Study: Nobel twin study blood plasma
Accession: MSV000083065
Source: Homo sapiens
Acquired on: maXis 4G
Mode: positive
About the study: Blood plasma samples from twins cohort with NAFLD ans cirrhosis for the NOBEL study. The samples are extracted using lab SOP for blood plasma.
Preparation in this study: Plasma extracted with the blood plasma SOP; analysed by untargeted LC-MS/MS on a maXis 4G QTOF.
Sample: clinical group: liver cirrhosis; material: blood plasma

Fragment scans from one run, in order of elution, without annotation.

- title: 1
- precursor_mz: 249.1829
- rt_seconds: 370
m/z Relative
249.1851 100.0
113.9641 87.5
138.9944 54.5
121.0281 51.9
131.9703 30.2
217.0401 22.2
161.0891 11.2
182.0090 11.2
171.9794 10.2
75.8828 9.9
124.9921 9.9
145.0002 9.9
192.1084 9.9
239.0427 9.9
111.0023 9.4
135.1135 9.4
141.9935 9.1
218.0747 9.1
180.0549 8.8
232.0236 8.8
118.9629 8.6
111.1153 8.3

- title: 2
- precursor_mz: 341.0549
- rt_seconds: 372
m/z Relative
341.0570 100.0
255.0184 41.9
81.0309 21.2
273.0285 13.0
109.0264 11.0
257.0161 9.4
233.0344 7.3
235.0309 5.9
124.9930 5.6
321.0760 4.8
179.0259 4.6
138.9939 4.3
140.9896 4.1
256.0236 3.3
142.9989 2.4
254.8093 2.2
234.0376 1.9
274.0320 1.8
161.0118 1.8
236.0402 1.7

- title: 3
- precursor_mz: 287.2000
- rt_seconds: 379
m/z Relative
287.2022 100.0
205.1233 75.3
217.1206 54.8
245.1544 52.7
191.1088 26.0
165.0883 25.3
231.1382 21.2
218.1227 20.9
191.0705 17.5
192.1086 16.8
242.2547 16.1
103.0524 15.4
109.0977 15.4
128.0568 15.4
261.1120 15.1
161.0731 14.7
110.9692 12.3
147.8913 12.3
202.0984 12.3
137.0098 12.0
201.0635 12.0
204.1856 12.0

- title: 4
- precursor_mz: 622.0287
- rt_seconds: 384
m/z Relative
622.0306 100.0
540.0051 10.7
245.9382 5.2
558.0204 5.2
477.9840 5.1
269.9340 5.0
331.9505 4.8
415.9715 3.8
267.9359 3.6
287.9402 3.5
309.9525 3.2
414.9565 3.0
180.1015 2.7
247.9330 2.6
246.9167 2.6
475.9866 2.6
167.9411 2.4
413.9838 2.4
289.9450 2.4
268.9227 2.2
204.9737 2.1
149.9473 2.0

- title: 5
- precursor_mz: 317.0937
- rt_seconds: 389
m/z Relative
217.0407 100.0
149.0598 78.2
182.0713 35.4
181.0654 22.3
219.0380 17.7
218.0469 14.1
105.0332 13.0
317.0928 10.5
150.0623 9.9
138.9993 4.2
233.0345 4.0

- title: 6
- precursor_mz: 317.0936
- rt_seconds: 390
m/z Relative
149.0594 100.0
217.0415 55.1
181.0642 14.4
105.0333 12.7
182.0730 12.6
150.0625 9.4
219.0388 8.7
317.0964 5.4
218.0444 5.0

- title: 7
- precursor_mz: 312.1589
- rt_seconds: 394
m/z Relative
312.1631 100.0
227.0692 56.2
169.0651 32.9
141.0687 28.2
112.0761 22.8
197.0592 21.7
199.0767 16.7
170.0666 16.5
228.0758 10.6
131.0494 8.0
123.0854 7.5
81.0924 6.7
161.0582 6.3
252.2710 6.3
182.1157 6.0
295.2070 5.9
193.1586 5.5
227.1741 5.0
241.1184 4.9
181.0037 4.7
296.2530 4.7
135.0406 4.6

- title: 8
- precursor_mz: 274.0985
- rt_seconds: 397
m/z Relative
274.0963 100.0
214.0514 31.4
200.0580 29.6
97.1021 26.9
265.1118 26.9
179.9977 25.6
120.0813 22.0
196.0426 19.7
256.2674 18.4
155.1167 17.9
182.0400 17.9
143.0000 17.5
257.1563 17.0
81.0704 15.7
120.0656 15.7
151.0739 15.7
228.9900 15.7
172.0507 15.3
113.9385 14.4
124.0877 14.4
212.0395 14.4
264.9935 14.4

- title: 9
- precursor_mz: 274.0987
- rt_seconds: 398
m/z Relative
274.0975 100.0
214.0571 47.1
184.0431 38.8
188.9645 30.0
219.1377 27.6
259.0080 25.3
222.0448 23.5
98.1029 22.9
201.1234 22.9
129.0658 20.6
173.1482 20.6
120.0818 20.0
166.0163 20.0
254.2415 20.0
84.0522 19.4
196.0439 18.2
217.0480 18.2
185.0380 16.5
170.0127 15.9
229.0952 15.9
232.0376 14.7
166.0320 14.1

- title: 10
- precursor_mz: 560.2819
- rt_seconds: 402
m/z Relative
560.2772 100.0
177.9983 50.2
485.2477 26.1
338.2127 22.7
244.0286 17.9
399.3712 17.5
253.2125 16.5
298.0509 16.5
557.8431 15.8
364.3336 14.8
366.2294 14.8
176.8351 14.4
331.2244 14.4
179.9921 14.1
330.0914 14.1
367.3167 13.7
281.2453 13.4
531.1484 13.4
351.2590 12.7
332.2601 12.4
299.1951 12.0
464.2260 12.0

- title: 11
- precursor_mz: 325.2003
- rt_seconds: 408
m/z Relative
237.1127 100.0
209.1176 85.6
325.2029 68.5
269.1388 59.7
293.1754 37.9
191.1066 14.8
210.1186 14.1
163.1162 12.6
135.0458 11.6
270.1400 11.0
115.0372 9.8
323.2602 9.8
107.0486 9.5
238.1127 7.3
143.0969 7.2
220.1103 7.2
219.1019 7.0
319.1594 7.0
163.0812 6.9
294.1739 6.7
251.1241 6.4
214.0389 6.3

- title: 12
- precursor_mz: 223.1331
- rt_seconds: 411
m/z Relative
223.1339 100.0
135.0452 37.6
148.0573 15.5
178.0477 13.6
166.0771 12.4
97.9901 12.1
219.9855 11.6
153.1194 11.3
157.0691 11.0
191.1031 10.2
131.0278 9.9
161.1140 9.9
149.0247 9.6
177.0545 8.8
178.0844 8.2
202.9865 8.2
84.9605 7.9
144.9926 7.6
151.0733 6.2
194.1242 5.9
200.9736 5.6
137.1054 4.2
